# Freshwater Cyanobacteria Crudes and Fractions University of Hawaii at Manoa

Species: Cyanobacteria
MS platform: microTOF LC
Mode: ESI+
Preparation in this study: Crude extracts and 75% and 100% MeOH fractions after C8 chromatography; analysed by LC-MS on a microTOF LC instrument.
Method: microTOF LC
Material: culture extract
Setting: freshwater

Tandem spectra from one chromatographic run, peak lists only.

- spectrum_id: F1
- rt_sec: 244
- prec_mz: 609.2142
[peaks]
[249.034,35]
[282.978,28]
[300.979,26]
[302.022,28]
[320.030,25]
[332.383,29]
[343.657,25]
[347.187,25]
[366.171,26]
[395.207,35]
[430.970,26]
[437.839,29]
[507.243,28]
[535.404,25]
[564.750,35]
[591.201,100]
[598.428,26]
[609.217,47]

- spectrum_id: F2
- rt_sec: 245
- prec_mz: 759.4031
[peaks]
[230.101,17]
[243.081,15]
[359.662,19]
[416.016,16]
[416.172,15]
[417.148,21]
[423.211,16]
[501.859,16]
[516.328,15]
[567.206,16]
[569.242,17]
[608.899,16]
[652.280,15]
[691.338,19]
[692.362,20]
[706.671,15]
[757.412,23]
[759.407,100]

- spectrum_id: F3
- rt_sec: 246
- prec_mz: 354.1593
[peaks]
[219.052,25]
[228.054,31]
[229.087,12]
[258.894,13]
[261.026,13]
[264.131,61]
[275.038,19]
[291.166,14]
[293.052,69]
[294.046,12]
[309.166,41]
[311.065,33]
[321.051,12]
[325.172,23]
[327.179,17]
[345.154,100]
[345.661,52]
[351.199,14]

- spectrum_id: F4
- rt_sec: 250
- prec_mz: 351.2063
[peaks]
[191.105,11]
[222.906,11]
[223.204,13]
[235.107,13]
[236.096,11]
[245.912,11]
[254.868,14]
[263.116,11]
[265.147,11]
[272.125,100]
[272.925,12]
[276.889,12]
[291.894,11]
[315.124,13]
[325.165,26]
[333.162,12]
[343.178,20]
[351.211,27]

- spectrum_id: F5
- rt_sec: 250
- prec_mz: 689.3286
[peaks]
[272.126,3]
[330.201,3]
[341.109,3]
[353.157,3]
[354.146,4]
[368.113,3]
[419.142,3]
[420.827,4]
[437.066,3]
[494.078,3]
[508.479,3]
[527.275,14]
[528.276,8]
[529.281,4]
[535.979,3]
[539.172,3]
[562.691,3]
[689.329,100]

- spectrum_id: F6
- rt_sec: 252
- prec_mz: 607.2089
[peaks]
[231.142,22]
[235.107,30]
[251.198,31]
[252.095,26]
[282.976,23]
[291.154,26]
[311.062,25]
[318.378,23]
[325.164,23]
[332.871,24]
[343.168,38]
[357.005,37]
[359.094,25]
[396.767,32]
[426.509,23]
[471.668,23]
[605.027,32]
[607.205,100]

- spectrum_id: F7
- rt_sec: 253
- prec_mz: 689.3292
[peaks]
[228.055,2]
[272.129,6]
[273.140,2]
[299.071,1]
[353.154,5]
[365.219,4]
[367.201,2]
[403.154,1]
[430.666,1]
[518.053,1]
[520.220,2]
[527.276,20]
[528.282,6]
[529.269,3]
[532.752,1]
[638.370,2]
[686.839,2]
[689.330,100]

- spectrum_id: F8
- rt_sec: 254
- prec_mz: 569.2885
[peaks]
[219.049,5]
[221.108,5]
[247.033,5]
[310.904,8]
[325.224,5]
[339.204,5]
[356.971,5]
[372.025,5]
[407.234,14]
[412.138,6]
[423.801,5]
[442.185,5]
[471.460,5]
[475.260,6]
[477.737,5]
[534.018,5]
[567.268,7]
[569.284,100]

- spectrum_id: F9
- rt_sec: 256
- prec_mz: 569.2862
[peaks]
[301.911,2]
[333.185,2]
[352.337,2]
[353.191,3]
[353.655,2]
[367.178,2]
[389.211,2]
[396.348,2]
[407.232,4]
[408.236,2]
[418.660,2]
[431.184,2]
[434.843,2]
[444.507,2]
[471.216,2]
[487.709,2]
[567.263,3]
[569.290,100]

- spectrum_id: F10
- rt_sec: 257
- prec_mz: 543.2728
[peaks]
[232.145,9]
[234.990,10]
[263.168,13]
[275.099,9]
[307.153,11]
[326.908,9]
[339.651,9]
[350.986,9]
[366.866,10]
[383.272,9]
[410.844,13]
[412.850,9]
[422.173,11]
[423.263,9]
[432.122,9]
[439.815,10]
[492.719,9]
[543.270,100]

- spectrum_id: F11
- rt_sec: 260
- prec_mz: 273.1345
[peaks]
[151.980,23]
[180.925,14]
[181.878,13]
[198.931,30]
[201.011,13]
[203.905,14]
[216.946,14]
[218.889,22]
[227.027,16]
[227.094,13]
[234.949,100]
[239.931,28]
[247.103,19]
[252.959,16]
[257.972,18]
[264.981,16]
[269.911,44]
[270.918,16]

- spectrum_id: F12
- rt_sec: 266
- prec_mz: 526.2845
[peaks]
[235.107,28]
[259.078,27]
[264.130,37]
[272.126,100]
[283.086,22]
[286.183,25]
[296.838,22]
[301.083,28]
[311.185,24]
[325.170,21]
[326.194,23]
[333.127,21]
[365.220,21]
[390.142,22]
[424.208,21]
[434.192,25]
[448.453,21]
[524.620,22]
